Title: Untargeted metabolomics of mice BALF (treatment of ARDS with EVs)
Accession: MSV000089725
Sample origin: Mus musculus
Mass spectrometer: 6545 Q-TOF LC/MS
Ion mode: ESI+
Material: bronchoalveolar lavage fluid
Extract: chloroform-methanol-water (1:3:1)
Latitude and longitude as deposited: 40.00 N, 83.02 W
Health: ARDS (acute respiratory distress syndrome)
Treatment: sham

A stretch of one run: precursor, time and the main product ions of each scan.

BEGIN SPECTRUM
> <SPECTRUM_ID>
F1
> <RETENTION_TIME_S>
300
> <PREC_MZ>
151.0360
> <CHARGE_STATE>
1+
#m/z	Rel. Int.
68.9806	29.37
82.9979	29.32
93.0719	37.57
103.0139	100.00
103.0385	7.03
118.0139	20.96
119.0068	17.10
132.9046	38.70
END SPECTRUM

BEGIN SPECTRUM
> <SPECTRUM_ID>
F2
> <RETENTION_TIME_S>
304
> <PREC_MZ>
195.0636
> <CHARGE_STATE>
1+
#m/z	Rel. Int.
59.0484	12.44
82.0253	9.66
84.9601	100.00
90.9990	11.58
101.0281	12.42
145.0061	14.36
147.0203	8.07
147.9295	15.22
150.0921	10.83
150.8690	9.89
162.9102	8.14
163.0161	11.87
166.9559	11.60
176.9620	12.12
END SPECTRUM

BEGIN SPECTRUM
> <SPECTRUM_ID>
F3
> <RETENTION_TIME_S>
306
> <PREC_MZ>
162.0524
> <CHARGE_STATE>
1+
#m/z	Rel. Int.
54.9457	6.33
84.9596	100.00
85.1163	3.14
86.0157	3.23
86.9483	12.98
109.9442	8.90
118.9218	6.27
134.0698	4.41
139.9085	13.71
152.0490	5.13
END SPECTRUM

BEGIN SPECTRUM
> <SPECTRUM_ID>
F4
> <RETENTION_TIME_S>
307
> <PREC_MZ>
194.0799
#m/z	Rel. Int.
63.9472	4.19
105.8602	1.62
147.9858	7.16
161.9619	2.87
161.9805	5.16
165.9019	20.80
175.9820	3.49
176.0365	5.00
176.0827	8.80
176.9301	8.15
176.9528	12.65
184.9129	7.15
194.0802	100.00
END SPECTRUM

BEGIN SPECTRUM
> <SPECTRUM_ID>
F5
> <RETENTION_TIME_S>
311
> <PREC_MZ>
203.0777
#m/z	Rel. Int.
114.1531	8.93
134.0296	6.37
152.9793	13.22
157.0757	5.95
167.0153	9.27
168.9585	7.07
170.9208	10.61
170.9939	35.26
171.8984	12.89
185.0061	48.71
187.0801	6.41
187.9135	6.98
193.8741	5.54
203.0766	100.00
END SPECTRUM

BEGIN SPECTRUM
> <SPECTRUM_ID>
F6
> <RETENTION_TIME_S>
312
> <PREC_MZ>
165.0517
#m/z	Rel. Int.
84.9580	7.74
88.9682	6.67
103.0764	8.83
121.0213	4.91
131.9298	3.73
132.8981	15.77
132.9588	29.44
133.0343	3.12
133.9692	4.82
147.0048	4.80
148.9379	4.47
155.9078	6.37
155.9516	3.14
165.0533	100.00
END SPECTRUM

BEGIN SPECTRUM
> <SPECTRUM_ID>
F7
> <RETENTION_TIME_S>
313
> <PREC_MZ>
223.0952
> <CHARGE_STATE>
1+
#m/z	Rel. Int.
76.9261	47.65
84.9598	62.23
115.0894	38.45
119.0017	43.41
147.9303	32.48
152.9784	100.00
160.1125	62.23
160.8958	74.11
162.9479	68.65
172.9351	91.09
187.9731	47.03
204.9053	32.75
204.9830	30.17
205.8522	92.76
END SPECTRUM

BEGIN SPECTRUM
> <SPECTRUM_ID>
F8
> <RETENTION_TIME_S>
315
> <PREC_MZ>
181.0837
#m/z	Rel. Int.
84.9600	34.06
106.9893	5.13
116.9834	6.32
121.0087	7.84
130.9634	8.46
134.9420	9.04
139.9391	11.87
149.0036	36.40
152.9055	9.19
161.8989	6.77
162.9392	30.40
163.0092	9.16
163.0682	5.45
181.0844	100.00
END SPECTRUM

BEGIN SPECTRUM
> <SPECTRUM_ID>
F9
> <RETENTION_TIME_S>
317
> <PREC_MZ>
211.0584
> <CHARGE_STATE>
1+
#m/z	Rel. Int.
80.9508	16.96
84.9605	100.00
86.9537	16.63
96.9967	25.51
112.9892	26.29
134.9208	14.87
146.9577	34.86
150.9624	10.95
171.0334	18.04
172.9321	12.83
173.0483	22.58
173.1900	11.14
178.9601	44.85
179.0676	13.09
END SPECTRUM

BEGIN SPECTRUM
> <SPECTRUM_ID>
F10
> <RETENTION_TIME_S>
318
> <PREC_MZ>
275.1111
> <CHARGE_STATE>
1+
#m/z	Rel. Int.
84.9584	7.71
107.0174	8.47
148.9476	6.85
170.9494	8.29
172.8960	16.33
197.0381	8.84
199.0955	6.25
214.9196	8.72
224.9039	10.25
231.0801	7.18
243.0849	5.59
247.1907	7.15
257.8036	5.87
275.1098	100.00
END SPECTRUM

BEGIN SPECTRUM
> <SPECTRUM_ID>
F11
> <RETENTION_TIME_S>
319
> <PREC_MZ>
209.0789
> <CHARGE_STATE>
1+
#m/z	Rel. Int.
56.9627	13.81
58.9525	30.00
90.9039	18.24
106.9367	18.42
112.9896	41.16
115.0161	22.18
134.8967	32.50
152.0608	16.81
171.9326	27.20
172.9325	82.52
172.9581	28.83
173.0503	43.33
180.9176	13.96
209.0798	100.00
END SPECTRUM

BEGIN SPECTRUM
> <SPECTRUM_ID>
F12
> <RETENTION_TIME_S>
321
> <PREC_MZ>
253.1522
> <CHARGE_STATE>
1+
#m/z	Rel. Int.
56.9642	13.75
57.0701	5.50
58.9601	4.25
84.9600	21.51
136.9277	3.96
177.0522	6.48
180.1028	5.59
186.9041	7.67
208.9077	5.83
216.9040	2.96
216.9370	5.55
223.0136	3.05
234.9415	3.87
253.1532	100.00
END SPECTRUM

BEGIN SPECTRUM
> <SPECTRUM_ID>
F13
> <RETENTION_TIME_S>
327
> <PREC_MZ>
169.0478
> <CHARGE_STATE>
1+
#m/z	Rel. Int.
85.0654	10.75
90.9487	11.72
92.9939	6.07
103.0138	8.06
106.9515	8.81
118.9205	28.22
118.9515	6.17
119.0102	20.76
123.0100	7.04
125.0410	7.33
136.9321	100.00
137.0011	7.54
138.9790	6.87
151.0086	19.97
END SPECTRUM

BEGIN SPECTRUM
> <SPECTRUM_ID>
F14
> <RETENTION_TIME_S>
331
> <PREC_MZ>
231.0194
#m/z	Rel. Int.
53.9384	10.98
166.9605	6.75
185.0129	100.00
186.9893	20.85
198.9369	15.39
198.9920	8.83
199.9386	8.50
200.0935	6.78
209.7900	7.98
212.9089	8.07
212.9491	8.15
212.9973	7.88
213.0203	9.58
231.0168	79.98
END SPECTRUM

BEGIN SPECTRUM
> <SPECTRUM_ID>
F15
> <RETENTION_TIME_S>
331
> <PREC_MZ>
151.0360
#m/z	Rel. Int.
73.0062	4.98
86.9543	6.32
88.9978	7.06
101.0078	3.18
116.9879	5.59
118.9761	8.34
118.9885	9.21
119.0075	6.74
122.9012	2.02
122.9503	2.32
132.9022	4.08
133.0256	22.97
135.9353	2.40
151.0357	100.00
END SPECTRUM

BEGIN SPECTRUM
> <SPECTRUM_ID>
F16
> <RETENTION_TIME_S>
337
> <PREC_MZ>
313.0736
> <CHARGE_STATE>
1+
#m/z	Rel. Int.
56.9658	4.61
155.9061	3.64
169.0192	4.38
181.9980	4.92
189.0445	30.71
233.0690	38.06
276.9044	3.28
277.0959	100.00
278.0982	5.83
END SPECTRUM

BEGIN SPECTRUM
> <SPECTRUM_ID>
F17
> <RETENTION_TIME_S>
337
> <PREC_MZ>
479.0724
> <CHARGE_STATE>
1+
#m/z	Rel. Int.
150.9700	9.81
160.9911	14.87
197.0145	30.79
215.0226	66.50
243.0590	11.63
259.0143	100.00
309.0269	17.69
311.0059	19.32
314.0159	9.48
342.9240	9.98
355.0679	14.33
371.0313	16.86
373.0068	12.30
398.9199	9.55
END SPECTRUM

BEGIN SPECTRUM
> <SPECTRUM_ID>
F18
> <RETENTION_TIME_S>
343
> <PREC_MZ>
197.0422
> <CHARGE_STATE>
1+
#m/z	Rel. Int.
56.9639	37.18
81.0336	26.12
84.9598	27.61
86.9479	100.00
98.9814	50.15
132.9832	39.94
133.0107	49.00
136.9331	49.44
137.0811	26.12
139.9981	37.16
146.9584	81.40
149.0461	35.08
166.9786	30.18
179.0270	34.25
END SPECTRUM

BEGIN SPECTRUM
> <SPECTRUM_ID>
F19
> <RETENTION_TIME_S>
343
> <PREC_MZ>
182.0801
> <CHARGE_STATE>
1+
#m/z	Rel. Int.
58.0287	33.40
84.9595	61.91
84.9871	4.86
118.9216	100.00
118.9689	5.58
123.0403	20.89
136.9261	10.67
146.9225	17.88
151.9243	52.20
164.8740	37.87
182.0763	69.24
END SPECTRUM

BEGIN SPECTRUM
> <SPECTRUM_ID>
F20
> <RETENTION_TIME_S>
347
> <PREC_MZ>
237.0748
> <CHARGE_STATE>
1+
#m/z	Rel. Int.
58.9599	16.67
71.0496	16.93
84.9595	100.00
160.8980	15.47
168.9105	28.71
170.9341	14.90
172.8457	15.99
174.9110	15.59
176.9603	21.18
187.8956	14.72
187.9151	18.51
204.8913	21.69
218.8464	23.25
218.9358	40.82
END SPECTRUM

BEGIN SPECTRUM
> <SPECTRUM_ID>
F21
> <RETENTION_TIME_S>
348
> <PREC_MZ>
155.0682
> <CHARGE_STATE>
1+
#m/z	Rel. Int.
62.9816	9.79
72.9830	7.93
75.0029	9.64
76.9975	10.46
87.9419	8.22
90.9007	15.78
90.9774	8.01
92.9919	24.69
95.0085	100.00
106.9551	13.06
118.9207	21.13
122.9994	12.16
136.9307	28.17
137.0090	9.31
END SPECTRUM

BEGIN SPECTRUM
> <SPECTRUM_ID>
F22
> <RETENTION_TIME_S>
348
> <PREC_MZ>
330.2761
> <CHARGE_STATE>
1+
#m/z	Rel. Int.
86.0970	7.32
100.1107	24.66
128.0711	4.76
187.9954	6.77
196.1362	4.43
200.9367	5.12
210.1662	6.30
214.1428	14.98
227.1768	11.91
262.8603	4.92
266.9172	4.65
279.8601	8.54
312.2720	4.54
330.2785	100.00
END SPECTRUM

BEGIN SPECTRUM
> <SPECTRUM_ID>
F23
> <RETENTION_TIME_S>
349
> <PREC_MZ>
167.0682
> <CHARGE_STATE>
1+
#m/z	Rel. Int.
68.9824	30.37
83.0118	18.10
84.9603	61.77
88.9550	62.40
102.9443	19.82
104.9482	27.17
105.0057	23.00
106.9742	59.57
120.9540	100.00
121.9577	31.13
134.9432	40.41
135.0186	20.21
137.0284	23.08
150.0025	18.86
END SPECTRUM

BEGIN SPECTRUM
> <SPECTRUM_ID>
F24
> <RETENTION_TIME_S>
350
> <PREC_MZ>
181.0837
#m/z	Rel. Int.
84.9600	23.27
116.9876	4.04
121.0047	1.33
125.9363	3.80
134.9400	7.99
145.0325	2.26
146.9228	6.83
148.9860	4.50
149.0079	7.98
162.9389	22.40
163.0143	2.24
163.0741	2.37
181.0835	100.00
END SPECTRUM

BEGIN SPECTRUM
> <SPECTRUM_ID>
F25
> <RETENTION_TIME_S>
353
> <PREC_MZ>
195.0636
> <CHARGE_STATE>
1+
#m/z	Rel. Int.
84.9603	100.00
130.9478	40.77
130.9660	29.93
136.0460	41.09
137.0440	22.29
148.9596	27.05
150.1017	16.61
162.9538	23.14
166.9141	23.56
167.9024	39.50
176.9551	18.76
177.0323	22.24
177.9757	14.00
181.9561	14.65
END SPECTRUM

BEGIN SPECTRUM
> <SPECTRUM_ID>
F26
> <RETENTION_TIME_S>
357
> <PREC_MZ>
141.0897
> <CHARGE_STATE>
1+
#m/z	Rel. Int.
76.9269	50.93
79.0130	58.54
82.9417	10.21
90.9007	39.75
94.9661	4.53
95.0065	62.99
95.0496	47.90
96.9263	5.50
96.9468	3.87
106.9616	23.30
109.0244	100.00
122.9138	34.79
END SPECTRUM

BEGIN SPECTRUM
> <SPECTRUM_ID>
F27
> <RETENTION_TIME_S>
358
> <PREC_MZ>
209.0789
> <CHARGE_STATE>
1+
#m/z	Rel. Int.
88.9530	31.08
89.0625	19.71
100.9524	27.81
101.9882	25.51
118.9488	19.03
118.9659	23.25
136.0748	18.95
138.9643	23.34
147.0196	27.56
163.9226	28.86
172.9336	31.76
172.9539	24.57
191.0677	18.27
209.0786	100.00
END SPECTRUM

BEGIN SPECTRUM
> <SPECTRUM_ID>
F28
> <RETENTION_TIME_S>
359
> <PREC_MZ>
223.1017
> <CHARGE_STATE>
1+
#m/z	Rel. Int.
73.0279	33.62
84.9589	57.76
149.0905	10.62
164.1051	21.55
168.8544	10.37
169.9381	29.61
172.9350	100.00
173.9368	17.27
174.8797	14.38
180.9251	33.03
190.9452	20.45
204.9493	9.60
204.9853	15.72
223.1011	14.25
END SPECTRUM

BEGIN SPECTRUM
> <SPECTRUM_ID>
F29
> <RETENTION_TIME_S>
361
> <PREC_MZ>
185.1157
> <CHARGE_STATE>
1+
#m/z	Rel. Int.
74.9307	23.06
107.0833	22.02
120.9532	54.98
121.0021	13.07
122.9703	54.59
136.9835	100.00
138.9335	23.14
149.0551	20.61
152.9009	38.35
152.9453	16.08
152.9782	37.52
154.9778	16.93
166.9960	23.21
185.1121	20.48
END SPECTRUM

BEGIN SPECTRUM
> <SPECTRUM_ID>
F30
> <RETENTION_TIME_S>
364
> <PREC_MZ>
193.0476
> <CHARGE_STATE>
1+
#m/z	Rel. Int.
69.0676	51.07
70.9801	33.06
84.9601	100.00
88.9816	47.22
89.0794	18.26
101.0266	33.52
111.0082	35.62
127.0073	27.15
128.9452	22.02
128.9643	19.48
131.0070	42.24
157.9196	30.20
161.0186	36.01
174.9988	17.81
END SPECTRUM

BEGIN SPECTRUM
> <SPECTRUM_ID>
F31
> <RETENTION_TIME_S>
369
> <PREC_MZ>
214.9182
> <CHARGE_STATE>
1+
#m/z	Rel. Int.
56.9645	6.96
68.9838	13.27
84.9604	43.82
116.9293	6.92
121.0477	7.90
136.9310	100.00
139.0596	16.64
140.9200	30.81
143.9356	7.70
170.9237	17.66
178.9742	11.32
183.0505	11.12
196.8995	7.49
196.9838	10.63
END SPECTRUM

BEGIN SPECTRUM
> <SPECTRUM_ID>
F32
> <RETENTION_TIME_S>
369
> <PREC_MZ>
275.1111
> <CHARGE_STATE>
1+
#m/z	Rel. Int.
83.0865	16.25
122.9784	19.04
141.0209	13.23
150.9055	12.30
165.0423	10.96
179.8939	14.44
189.8986	14.34
197.0818	14.25
210.8297	14.23
224.9055	28.44
243.0449	15.32
243.0872	100.00
257.8922	11.81
275.1142	89.79
END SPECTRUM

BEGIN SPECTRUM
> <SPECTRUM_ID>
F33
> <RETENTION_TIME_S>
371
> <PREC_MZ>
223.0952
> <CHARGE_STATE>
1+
#m/z	Rel. Int.
56.9666	25.71
84.9600	63.13
121.0232	30.64
147.0396	18.76
160.9678	19.03
163.0052	14.38
168.9919	22.19
169.8517	28.49
172.9330	100.00
173.9568	23.73
176.9024	32.28
184.8273	24.01
186.9460	31.62
223.0954	86.13
END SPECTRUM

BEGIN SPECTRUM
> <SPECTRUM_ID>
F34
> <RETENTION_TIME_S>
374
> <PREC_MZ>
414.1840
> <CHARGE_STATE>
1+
#m/z	Rel. Int.
136.0719	4.32
187.0846	3.52
188.0158	24.57
265.1232	20.54
301.0993	100.00
335.8584	3.47
END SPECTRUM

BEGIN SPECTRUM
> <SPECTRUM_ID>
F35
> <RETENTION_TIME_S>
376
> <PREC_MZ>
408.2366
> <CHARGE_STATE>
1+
#m/z	Rel. Int.
134.0576	4.12
182.0665	29.44
249.0668	7.66
249.1474	5.06
288.9671	3.41
295.1521	100.00
296.1520	12.12
336.8531	3.09
390.2185	3.49
END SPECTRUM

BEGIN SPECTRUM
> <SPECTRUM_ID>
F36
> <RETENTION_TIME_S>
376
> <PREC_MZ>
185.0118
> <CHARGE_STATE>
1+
#m/z	Rel. Int.
71.0845	19.37
84.9616	36.16
106.9731	20.87
108.9966	79.79
113.0604	26.76
116.9046	16.25
122.9699	42.11
135.0220	36.47
136.9856	91.50
152.9839	100.00
156.9547	21.95
166.8815	19.65
166.9922	12.81
185.0125	55.47
END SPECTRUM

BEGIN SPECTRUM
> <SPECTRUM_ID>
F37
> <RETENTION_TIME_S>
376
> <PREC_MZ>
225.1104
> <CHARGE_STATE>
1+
#m/z	Rel. Int.
52.9400	15.72
84.9599	45.75
92.9419	13.79
98.9727	14.98
100.1106	13.39
114.0907	13.68
132.9728	16.08
159.9459	14.27
161.9352	17.46
178.9333	37.13
188.9338	21.68
207.0983	15.76
207.9435	17.69
225.1104	100.00
END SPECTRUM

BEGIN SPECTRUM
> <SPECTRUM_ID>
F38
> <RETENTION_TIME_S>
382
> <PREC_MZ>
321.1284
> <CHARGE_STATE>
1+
#m/z	Rel. Int.
112.9707	11.33
145.0180	37.92
178.0836	10.93
189.0449	30.74
215.0591	13.65
222.9139	14.28
233.0714	80.52
243.8783	19.95
277.0967	80.37
284.8834	21.12
285.8627	10.08
293.1881	9.53
303.1410	40.14
321.1280	100.00
END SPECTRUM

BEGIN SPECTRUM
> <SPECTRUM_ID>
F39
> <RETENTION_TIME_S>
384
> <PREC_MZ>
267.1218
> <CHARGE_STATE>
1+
#m/z	Rel. Int.
136.0590	10.22
139.0724	12.45
170.9314	23.72
176.8925	10.36
179.1054	60.30
209.0763	23.52
212.9497	14.27
216.9425	14.06
220.8798	17.86
220.9197	15.19
221.1130	26.42
231.9586	19.93
235.0009	21.23
267.1207	100.00
END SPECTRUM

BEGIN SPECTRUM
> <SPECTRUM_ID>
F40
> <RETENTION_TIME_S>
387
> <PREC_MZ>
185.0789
#m/z	Rel. Int.
84.9579	6.54
103.9514	7.22
147.0143	5.07
152.9467	10.47
152.9803	15.67
153.0201	7.25
166.9599	4.12
166.9952	11.76
167.0426	2.37
167.0645	5.97
167.1036	2.11
167.1396	3.80
176.8830	2.96
185.0786	100.00
END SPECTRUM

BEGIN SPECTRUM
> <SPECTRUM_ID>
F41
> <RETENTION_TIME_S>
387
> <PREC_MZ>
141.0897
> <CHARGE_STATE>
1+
#m/z	Rel. Int.
69.9452	4.88
76.9280	18.93
79.0108	44.90
95.0072	100.00
99.9330	47.27
104.9520	80.27
108.9295	13.81
109.0246	52.00
122.9496	15.19
END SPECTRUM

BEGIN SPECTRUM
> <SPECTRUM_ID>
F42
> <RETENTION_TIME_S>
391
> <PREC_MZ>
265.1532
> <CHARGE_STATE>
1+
#m/z	Rel. Int.
74.9313	5.30
98.9773	7.42
133.0315	4.90
177.0840	6.15
193.0513	7.21
200.8020	10.21
201.0230	5.38
214.9134	2.90
214.9562	3.17
218.8963	5.23
220.9102	3.31
221.8630	8.97
247.0262	5.26
265.1520	100.00
END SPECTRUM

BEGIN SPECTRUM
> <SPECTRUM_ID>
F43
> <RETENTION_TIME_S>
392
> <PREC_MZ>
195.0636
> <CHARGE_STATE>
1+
#m/z	Rel. Int.
56.9650	22.12
58.0654	26.34
84.9604	100.00
108.0513	16.53
127.9538	14.09
130.9461	18.35
132.9702	12.07
138.9361	11.41
142.9490	16.17
145.0052	18.48
147.0215	57.37
148.9566	23.05
151.9060	29.10
162.9553	27.81
END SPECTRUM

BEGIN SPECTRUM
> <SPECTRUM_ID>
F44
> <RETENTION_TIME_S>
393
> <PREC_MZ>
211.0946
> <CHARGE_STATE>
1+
#m/z	Rel. Int.
56.9637	43.02
60.9859	33.45
62.9817	57.37
84.9604	88.04
135.0388	31.23
151.0728	33.47
172.9377	27.25
174.9301	43.33
178.9567	77.00
180.9926	38.62
182.9354	34.99
192.9384	100.00
192.9643	59.42
193.0812	61.23
END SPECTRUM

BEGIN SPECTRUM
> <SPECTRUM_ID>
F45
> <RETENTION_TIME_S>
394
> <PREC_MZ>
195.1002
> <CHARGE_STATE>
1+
#m/z	Rel. Int.
81.9607	11.49
84.9579	100.00
92.9929	9.89
114.9964	11.88
118.9449	11.65
133.0031	14.18
134.9383	8.87
136.0469	26.00
148.9573	39.79
149.0062	9.24
158.9016	10.05
161.9263	9.38
163.0143	8.87
195.0966	16.52
END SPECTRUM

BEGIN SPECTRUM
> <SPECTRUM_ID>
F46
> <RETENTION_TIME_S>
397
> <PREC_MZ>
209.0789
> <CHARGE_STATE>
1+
#m/z	Rel. Int.
80.9466	13.89
84.9604	100.00
126.9519	20.14
132.9616	13.59
142.8993	25.63
151.9165	14.32
162.9369	15.72
163.0139	20.10
172.9353	21.66
176.9678	34.50
179.9154	12.72
190.9410	31.40
191.9716	17.72
209.0804	17.77
END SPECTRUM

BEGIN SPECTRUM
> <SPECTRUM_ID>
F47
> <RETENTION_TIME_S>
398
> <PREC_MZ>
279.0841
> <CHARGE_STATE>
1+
#m/z	Rel. Int.
74.9299	53.27
84.9584	54.25
140.9153	27.91
168.8625	33.25
189.0398	63.92
202.9483	47.71
203.9012	58.69
209.0120	29.74
214.9113	28.54
222.9701	33.69
226.9022	56.35
228.9155	33.20
261.8027	39.33
279.0847	100.00
END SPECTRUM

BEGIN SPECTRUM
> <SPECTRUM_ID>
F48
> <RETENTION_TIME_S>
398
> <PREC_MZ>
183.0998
#m/z	Rel. Int.
118.9220	3.05
136.9309	21.70
138.9318	9.10
150.9345	5.72
150.9721	5.83
150.9858	3.22
151.0369	19.68
152.9622	3.19
154.9423	3.67
164.9881	5.25
165.0094	5.81
165.0517	13.46
167.0084	2.84
183.0991	100.00
END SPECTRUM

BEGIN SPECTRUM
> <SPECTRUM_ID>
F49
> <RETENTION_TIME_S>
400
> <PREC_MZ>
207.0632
#m/z	Rel. Int.
84.9592	10.44
88.9808	3.06
138.9660	12.87
142.9483	5.51
143.0028	7.53
160.9971	2.57
174.9886	11.94
175.0268	13.66
175.0527	2.45
188.9271	2.58
188.9976	4.97
191.9496	15.62
198.9301	12.72
207.0637	100.00
END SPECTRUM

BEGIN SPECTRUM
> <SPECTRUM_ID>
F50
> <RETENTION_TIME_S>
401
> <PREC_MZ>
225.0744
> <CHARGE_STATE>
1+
#m/z	Rel. Int.
80.9481	33.33
84.9582	100.00
136.9321	44.08
141.0677	29.17
148.9595	25.34
160.9385	73.75
162.9011	25.48
162.9696	17.34
174.8957	57.97
174.9619	23.07
192.9385	22.38
207.0189	18.04
207.0616	28.93
207.1025	34.24
END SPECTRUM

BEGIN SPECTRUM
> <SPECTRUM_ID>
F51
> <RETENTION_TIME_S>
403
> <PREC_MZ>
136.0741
#m/z	Rel. Int.
61.0364	9.55
79.9366	8.97
84.9575	10.29
100.9709	10.28
103.0040	6.29
104.0101	22.89
104.9364	5.65
117.9901	42.92
118.0119	7.08
118.9159	6.18
118.9815	4.74
123.9680	5.98
126.9307	19.53
136.0723	100.00
END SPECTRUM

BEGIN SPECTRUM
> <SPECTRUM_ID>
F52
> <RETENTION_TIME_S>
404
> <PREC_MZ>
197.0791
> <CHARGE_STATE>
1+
#m/z	Rel. Int.
71.0451	8.62
84.9603	100.00
97.0628	19.07
118.9235	13.89
119.0300	23.36
134.9598	21.04
135.9062	18.93
136.9297	34.25
145.0162	7.58
147.0364	12.56
149.0132	43.80
150.1580	4.82
158.9061	22.60
194.9102	15.95
END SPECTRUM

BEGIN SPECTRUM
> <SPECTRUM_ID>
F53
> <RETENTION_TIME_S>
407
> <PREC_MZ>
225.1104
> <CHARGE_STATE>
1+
#m/z	Rel. Int.
84.9615	41.50
96.9349	28.42
134.9379	37.48
135.9025	28.83
160.9102	33.67
160.9389	57.08
177.9207	21.46
178.9011	18.80
192.9381	49.78
193.0142	21.36
196.9126	36.50
207.0593	26.59
207.0989	15.64
225.1111	100.00
END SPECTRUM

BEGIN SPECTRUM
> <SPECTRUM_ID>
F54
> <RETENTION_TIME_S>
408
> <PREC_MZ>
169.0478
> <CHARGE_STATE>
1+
#m/z	Rel. Int.
56.9632	4.61
84.9592	7.17
85.0638	4.76
88.9950	7.09
90.9506	6.17
104.9283	7.78
118.9211	69.09
119.0107	17.31
122.9408	8.06
122.9509	5.98
124.0725	6.45
133.0261	4.83
136.9314	100.00
150.9953	4.76
END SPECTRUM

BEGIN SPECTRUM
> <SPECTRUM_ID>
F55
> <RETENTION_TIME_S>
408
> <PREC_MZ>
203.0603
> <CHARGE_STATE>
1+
#m/z	Rel. Int.
56.9651	15.72
61.0282	12.76
84.9601	49.51
120.9537	29.74
122.9697	16.27
128.9870	35.13
134.9444	11.82
138.9634	29.15
150.9202	16.15
152.9790	100.00
159.9265	11.24
166.9961	24.01
170.9893	11.12
185.0076	10.82
END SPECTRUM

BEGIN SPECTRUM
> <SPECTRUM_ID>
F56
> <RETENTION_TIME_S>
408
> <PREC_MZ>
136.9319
#m/z	Rel. Int.
74.9287	4.02
84.9595	3.40
88.9284	1.01
105.9759	6.01
118.9171	2.68
119.0089	24.34
119.0425	1.07
119.0845	3.57
120.9691	4.01
123.0148	4.46
136.9319	100.00
END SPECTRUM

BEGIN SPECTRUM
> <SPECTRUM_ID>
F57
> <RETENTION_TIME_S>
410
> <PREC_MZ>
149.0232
#m/z	Rel. Int.
84.9600	27.37
116.9862	100.00
149.0237	25.12
END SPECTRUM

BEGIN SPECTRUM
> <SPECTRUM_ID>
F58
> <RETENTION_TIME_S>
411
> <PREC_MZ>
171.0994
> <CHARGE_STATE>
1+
#m/z	Rel. Int.
57.0358	10.17
74.9306	11.67
79.9372	16.43
87.9419	15.04
104.9597	23.12
105.0101	14.82
106.9849	9.33
120.9518	24.69
121.0042	62.06
122.9700	100.00
134.9417	13.42
138.9634	29.83
152.9812	35.82
171.1009	39.60
END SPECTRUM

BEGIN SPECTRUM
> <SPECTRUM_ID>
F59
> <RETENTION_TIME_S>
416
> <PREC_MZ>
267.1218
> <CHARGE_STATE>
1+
#m/z	Rel. Int.
124.9915	39.84
136.9340	100.00
158.0096	53.91
164.0354	28.08
186.0117	46.12
194.9127	54.25
198.9302	29.93
207.1006	35.89
220.8816	50.83
230.9100	45.78
230.9495	47.97
234.9106	27.78
248.9113	48.29
248.9367	29.30
END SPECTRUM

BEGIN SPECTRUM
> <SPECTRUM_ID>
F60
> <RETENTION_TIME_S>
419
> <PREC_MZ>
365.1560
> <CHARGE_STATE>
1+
#m/z	Rel. Int.
189.0425	18.71
233.0689	16.67
245.0972	14.32
275.1061	9.49
277.0922	16.80
301.1268	14.37
303.1130	14.14
311.9068	12.78
311.9550	9.39
319.1048	11.51
321.1222	20.14
333.1513	23.78
347.1749	16.86
365.1594	100.00
END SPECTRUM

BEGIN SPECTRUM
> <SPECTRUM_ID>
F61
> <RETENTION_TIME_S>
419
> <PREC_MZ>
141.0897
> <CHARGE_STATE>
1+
#m/z	Rel. Int.
56.9647	14.51
58.9527	21.19
69.0002	9.40
76.9265	100.00
79.0111	31.25
83.0142	16.75
90.9785	18.75
109.0072	10.45
109.0218	28.42
118.9201	22.28
122.9142	13.13
122.9520	34.55
122.9884	26.76
141.0896	18.47
END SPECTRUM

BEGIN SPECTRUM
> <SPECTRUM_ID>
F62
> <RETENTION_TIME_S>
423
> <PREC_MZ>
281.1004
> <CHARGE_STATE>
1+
#m/z	Rel. Int.
81.9636	19.03
82.9443	21.75
132.0459	30.76
198.9288	55.32
212.9449	36.21
216.9417	55.18
221.9121	17.68
230.9130	20.61
230.9580	100.00
230.9771	57.91
263.0652	27.86
263.0861	26.83
264.0966	25.93
281.0999	76.90
END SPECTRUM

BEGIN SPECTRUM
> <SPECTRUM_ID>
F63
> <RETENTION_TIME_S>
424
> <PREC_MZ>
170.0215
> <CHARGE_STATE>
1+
#m/z	Rel. Int.
56.9666	14.67
74.9313	30.47
76.9248	32.79
84.9591	48.61
96.9373	51.17
104.0131	33.11
116.0341	60.50
120.0073	100.00
132.0302	25.22
136.9304	35.52
137.9320	8.33
138.0170	19.24
151.9007	31.91
163.9253	14.93
END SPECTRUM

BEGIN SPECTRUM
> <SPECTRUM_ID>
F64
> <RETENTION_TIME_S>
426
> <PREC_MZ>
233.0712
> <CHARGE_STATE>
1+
#m/z	Rel. Int.
58.0637	10.69
69.0688	9.22
70.9796	61.91
81.0047	18.44
84.9610	17.13
97.0330	7.56
112.9913	8.52
129.0223	50.10
136.9277	7.31
162.9842	9.97
187.0645	100.00
214.9222	8.54
215.9442	8.78
233.0719	34.84
END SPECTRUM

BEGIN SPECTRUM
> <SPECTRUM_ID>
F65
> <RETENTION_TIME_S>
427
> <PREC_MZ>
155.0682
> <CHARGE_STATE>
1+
#m/z	Rel. Int.
58.9517	4.57
77.0009	7.37
84.9587	5.76
90.9038	15.98
95.0091	100.00
109.0344	7.94
118.9195	14.81
123.0053	13.31
136.9299	10.90
137.0084	7.18
END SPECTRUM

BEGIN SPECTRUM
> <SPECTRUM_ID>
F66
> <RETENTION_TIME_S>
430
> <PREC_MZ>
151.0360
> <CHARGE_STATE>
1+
#m/z	Rel. Int.
60.9851	18.24
73.0034	14.04
74.9294	19.09
75.0014	9.88
84.9606	17.36
86.9582	28.76
88.9970	35.16
103.0149	100.00
116.9322	19.79
118.9849	25.98
119.0111	17.10
121.0117	15.84
133.0248	15.66
151.0329	10.17
END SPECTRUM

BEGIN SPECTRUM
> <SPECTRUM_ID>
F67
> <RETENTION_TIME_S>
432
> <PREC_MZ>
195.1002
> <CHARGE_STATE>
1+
#m/z	Rel. Int.
58.9630	24.79
69.9831	26.15
84.9596	100.00
100.9362	7.67
118.9464	19.51
119.0072	19.74
130.9674	12.62
132.9207	14.36
138.0675	42.36
144.9358	25.32
147.0203	64.40
150.8708	9.11
150.9549	13.75
163.0148	16.67
END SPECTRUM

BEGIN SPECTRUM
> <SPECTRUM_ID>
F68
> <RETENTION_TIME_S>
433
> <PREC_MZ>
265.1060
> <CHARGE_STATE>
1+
#m/z	Rel. Int.
61.0393	5.73
84.9590	4.66
88.9780	5.80
101.9858	3.99
115.0377	9.22
122.0714	8.42
125.0305	5.65
136.0736	4.91
140.9169	10.83
188.9368	4.21
200.9355	5.88
214.9503	4.09
244.8741	3.56
265.1049	100.00
END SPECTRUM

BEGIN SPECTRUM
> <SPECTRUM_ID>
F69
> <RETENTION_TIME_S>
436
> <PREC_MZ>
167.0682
#m/z	Rel. Int.
56.9667	3.68
61.0257	4.53
116.9830	5.86
125.0947	6.88
132.9506	3.85
134.8860	5.76
134.9544	17.58
138.9621	4.06
148.9502	4.84
149.0115	4.58
150.9321	6.30
151.9380	7.46
157.9695	3.54
167.0693	100.00
END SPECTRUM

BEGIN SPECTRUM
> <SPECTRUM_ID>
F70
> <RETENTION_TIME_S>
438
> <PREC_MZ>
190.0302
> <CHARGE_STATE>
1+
#m/z	Rel. Int.
76.9279	44.19
111.9904	49.61
130.0419	34.13
139.9228	11.74
141.0143	80.52
141.9938	28.54
142.0062	13.56
145.0203	20.07
145.1899	3.56
147.9000	96.92
149.9229	100.00
161.9036	51.51
168.1079	70.75
181.9989	13.53
END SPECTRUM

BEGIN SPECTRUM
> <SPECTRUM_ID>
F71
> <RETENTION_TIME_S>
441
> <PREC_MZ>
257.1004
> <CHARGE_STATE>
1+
#m/z	Rel. Int.
110.9774	6.26
121.0242	5.27
122.0571	4.28
188.9067	18.88
188.9796	0.70
189.0131	3.66
192.9479	3.37
194.9910	14.07
203.9519	9.97
205.0490	12.49
205.0999	0.67
210.9486	7.95
239.1792	3.60
257.1010	100.00
END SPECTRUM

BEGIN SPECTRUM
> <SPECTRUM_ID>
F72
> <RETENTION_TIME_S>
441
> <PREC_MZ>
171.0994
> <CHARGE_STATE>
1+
#m/z	Rel. Int.
60.9867	27.00
68.9819	50.98
74.9292	95.17
84.9560	15.50
90.9942	33.86
98.9491	39.33
104.9515	31.98
121.0036	89.40
122.9678	100.00
123.0361	12.37
135.0201	31.93
138.9634	44.07
152.9817	79.49
171.0963	17.92
END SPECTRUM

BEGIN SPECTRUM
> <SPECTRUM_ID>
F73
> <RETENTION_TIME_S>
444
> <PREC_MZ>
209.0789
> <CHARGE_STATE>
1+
#m/z	Rel. Int.
59.9520	54.33
82.9813	38.87
84.0805	41.87
84.9603	42.67
126.9443	79.33
146.9608	100.00
164.9416	98.63
164.9607	50.00
170.9373	57.14
176.9596	98.56
177.8980	91.72
190.9425	40.50
191.0020	65.43
191.0723	46.16
END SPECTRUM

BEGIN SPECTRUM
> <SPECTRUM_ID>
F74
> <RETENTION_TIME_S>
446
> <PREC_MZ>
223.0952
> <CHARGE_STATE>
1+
#m/z	Rel. Int.
58.9588	45.39
69.0684	18.25
78.9689	39.48
83.0198	45.43
84.9611	100.00
102.9642	45.65
127.0074	45.29
142.8816	47.51
142.9437	19.54
151.9221	16.86
152.9061	38.70
190.9036	18.25
214.8844	37.45
223.0945	63.53
END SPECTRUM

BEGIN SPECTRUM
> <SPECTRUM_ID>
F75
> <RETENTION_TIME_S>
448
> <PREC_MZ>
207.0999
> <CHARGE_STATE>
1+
#m/z	Rel. Int.
55.0539	56.59
74.9331	75.29
84.9574	54.00
112.9677	100.00
126.9649	62.55
127.9576	68.65
128.9820	61.38
130.9429	80.81
141.0143	72.90
142.9492	54.00
146.9231	69.09
162.9349	74.51
178.9273	55.42
207.1008	80.08
END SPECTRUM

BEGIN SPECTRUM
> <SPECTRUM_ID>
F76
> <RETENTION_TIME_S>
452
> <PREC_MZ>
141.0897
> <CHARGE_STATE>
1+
#m/z	Rel. Int.
56.9406	15.95
56.9628	19.30
64.9365	10.36
64.9977	7.90
68.9999	10.52
76.9277	100.00
76.9971	15.11
79.0141	27.49
84.9569	11.25
95.0088	10.35
109.0246	33.11
122.9411	15.77
122.9935	8.13
135.9422	12.24
END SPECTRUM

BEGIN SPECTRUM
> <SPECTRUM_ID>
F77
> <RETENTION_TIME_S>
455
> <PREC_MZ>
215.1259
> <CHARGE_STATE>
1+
#m/z	Rel. Int.
74.9316	2.68
84.9598	10.82
113.0957	5.58
118.9197	2.96
122.9322	3.43
134.0500	4.68
136.9320	25.02
140.9147	7.13
145.0294	3.05
150.9620	3.72
164.9248	2.48
165.0395	4.51
182.9644	3.48
215.1268	100.00
END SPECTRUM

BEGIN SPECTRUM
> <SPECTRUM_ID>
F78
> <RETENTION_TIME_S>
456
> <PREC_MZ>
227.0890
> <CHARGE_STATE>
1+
#m/z	Rel. Int.
74.9295	20.89
84.9590	100.00
88.9481	15.73
134.9412	26.83
140.9122	16.44
149.9072	15.31
164.9390	19.02
165.9408	37.26
167.0678	26.37
167.0816	17.97
194.9275	16.60
210.0007	36.94
220.9061	30.32
227.0894	35.28
END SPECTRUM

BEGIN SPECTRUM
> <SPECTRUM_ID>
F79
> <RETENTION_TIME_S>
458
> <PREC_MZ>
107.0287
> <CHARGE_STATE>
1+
#m/z	Rel. Int.
59.0079	67.92
65.9834	3.42
74.9314	100.00
75.0016	69.29
77.0044	6.49
77.0159	4.56
83.0113	6.69
88.9528	13.93
89.0161	21.00
END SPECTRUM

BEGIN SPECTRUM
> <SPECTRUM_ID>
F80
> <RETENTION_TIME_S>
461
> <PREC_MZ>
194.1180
#m/z	Rel. Int.
61.0386	1.11
130.9725	4.62
147.9857	1.68
161.9549	4.13
162.1191	0.83
162.9889	5.68
163.0139	0.99
169.9285	7.92
175.9006	4.07
176.0423	8.05
176.1389	5.62
176.9482	4.25
184.9174	6.08
194.1172	100.00
END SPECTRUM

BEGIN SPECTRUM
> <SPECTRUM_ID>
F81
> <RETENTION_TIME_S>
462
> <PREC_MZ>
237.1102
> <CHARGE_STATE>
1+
#m/z	Rel. Int.
84.9598	100.00
90.9759	18.92
130.8878	18.60
160.8982	28.42
160.9889	19.96
172.9372	27.54
174.9528	24.91
190.9393	50.59
191.9591	22.79
201.8865	33.98
204.8902	27.17
218.8550	23.32
218.9369	74.32
237.1086	48.12
END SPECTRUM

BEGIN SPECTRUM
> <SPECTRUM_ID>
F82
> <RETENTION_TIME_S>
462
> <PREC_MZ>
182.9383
#m/z	Rel. Int.
98.9830	7.91
109.1006	13.44
113.9852	16.67
135.0058	20.70
136.9301	100.00
150.9708	21.73
150.9928	38.23
151.0327	15.00
154.9714	30.23
157.9270	14.97
164.9659	11.61
165.0527	39.16
173.9162	24.81
182.9412	71.63
END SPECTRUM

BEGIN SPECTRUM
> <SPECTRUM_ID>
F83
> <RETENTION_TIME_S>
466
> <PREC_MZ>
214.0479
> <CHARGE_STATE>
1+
#m/z	Rel. Int.
72.0948	13.67
82.9437	40.28
132.9018	60.84
133.9101	41.89
137.0929	40.19
151.9252	100.00
151.9647	8.94
154.1162	14.81
154.9439	37.04
154.9739	21.12
155.0707	26.76
172.9374	22.71
182.1175	39.06
214.0464	67.63
END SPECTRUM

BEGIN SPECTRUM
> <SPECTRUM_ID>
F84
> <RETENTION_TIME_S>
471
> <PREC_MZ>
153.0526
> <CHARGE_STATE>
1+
#m/z	Rel. Int.
65.0379	16.76
79.0524	9.31
84.9599	14.61
88.9525	60.99
93.0334	100.00
102.0328	15.15
104.9584	20.42
105.0077	23.38
120.9510	6.60
120.9722	9.40
121.0049	21.53
121.0475	7.52
122.9680	34.62
135.0175	15.39
END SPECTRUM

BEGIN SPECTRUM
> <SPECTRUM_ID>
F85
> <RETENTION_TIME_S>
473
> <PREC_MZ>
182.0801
#m/z	Rel. Int.
107.0845	10.43
130.9558	8.83
134.0297	17.27
134.0521	3.45
136.9305	32.45
149.0024	12.94
149.0179	4.41
150.0404	14.11
150.9872	12.09
156.9274	3.91
164.9434	4.12
164.9659	17.46
178.9182	4.46
182.0785	100.00
END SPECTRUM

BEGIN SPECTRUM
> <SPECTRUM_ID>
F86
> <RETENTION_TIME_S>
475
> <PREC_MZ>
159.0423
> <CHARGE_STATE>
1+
#m/z	Rel. Int.
70.9810	89.01
94.9014	99.85
95.0872	50.44
96.9379	11.70
100.9368	61.13
101.0162	71.97
102.9425	29.08
113.0059	100.00
114.9844	99.85
115.0321	3.54
116.9275	51.12
127.0031	84.28
136.9298	27.00
END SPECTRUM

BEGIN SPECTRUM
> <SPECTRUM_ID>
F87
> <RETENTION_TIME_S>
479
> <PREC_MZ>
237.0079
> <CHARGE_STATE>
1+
#m/z	Rel. Int.
56.9654	17.61
86.9692	14.54
115.0948	7.97
130.9458	8.44
160.9134	3.05
160.9941	43.53
172.9443	6.99
193.0853	5.66
200.9589	6.54
204.8927	6.94
204.9810	100.00
219.9671	4.20
END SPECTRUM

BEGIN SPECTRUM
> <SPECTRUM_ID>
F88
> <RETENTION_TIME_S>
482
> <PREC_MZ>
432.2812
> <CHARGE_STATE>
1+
#m/z	Rel. Int.
89.0597	100.00
131.0695	5.04
133.0850	66.26
177.1158	15.75
182.9387	10.02
195.1171	6.48
231.1762	6.13
255.0660	5.27
283.1762	7.40
326.8380	7.34
328.9550	4.62
338.0941	13.22
360.8675	4.50
416.1984	7.90
END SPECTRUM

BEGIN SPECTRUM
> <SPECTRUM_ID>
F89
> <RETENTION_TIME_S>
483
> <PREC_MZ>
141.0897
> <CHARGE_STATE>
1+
#m/z	Rel. Int.
76.9284	100.00
76.9999	20.51
79.0133	47.14
94.9589	17.24
95.0507	43.43
95.0855	3.71
97.0016	11.69
107.0103	38.62
109.0201	13.10
END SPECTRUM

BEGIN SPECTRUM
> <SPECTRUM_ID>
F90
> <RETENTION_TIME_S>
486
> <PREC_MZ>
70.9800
#m/z	Rel. Int.
70.9814	12.66
71.0129	0.53
71.0495	100.00
71.0811	0.83
71.2180	1.03
71.3910	1.41
END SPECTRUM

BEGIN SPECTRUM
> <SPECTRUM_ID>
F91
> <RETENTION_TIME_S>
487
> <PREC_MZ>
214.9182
#m/z	Rel. Int.
84.9619	5.50
99.1105	7.54
116.0583	2.10
127.0353	2.80
136.9304	3.07
153.0894	2.59
164.9322	1.78
178.9969	2.53
180.9287	1.37
182.9100	3.27
182.9379	23.32
196.9052	2.29
196.9905	6.27
214.9188	100.00
END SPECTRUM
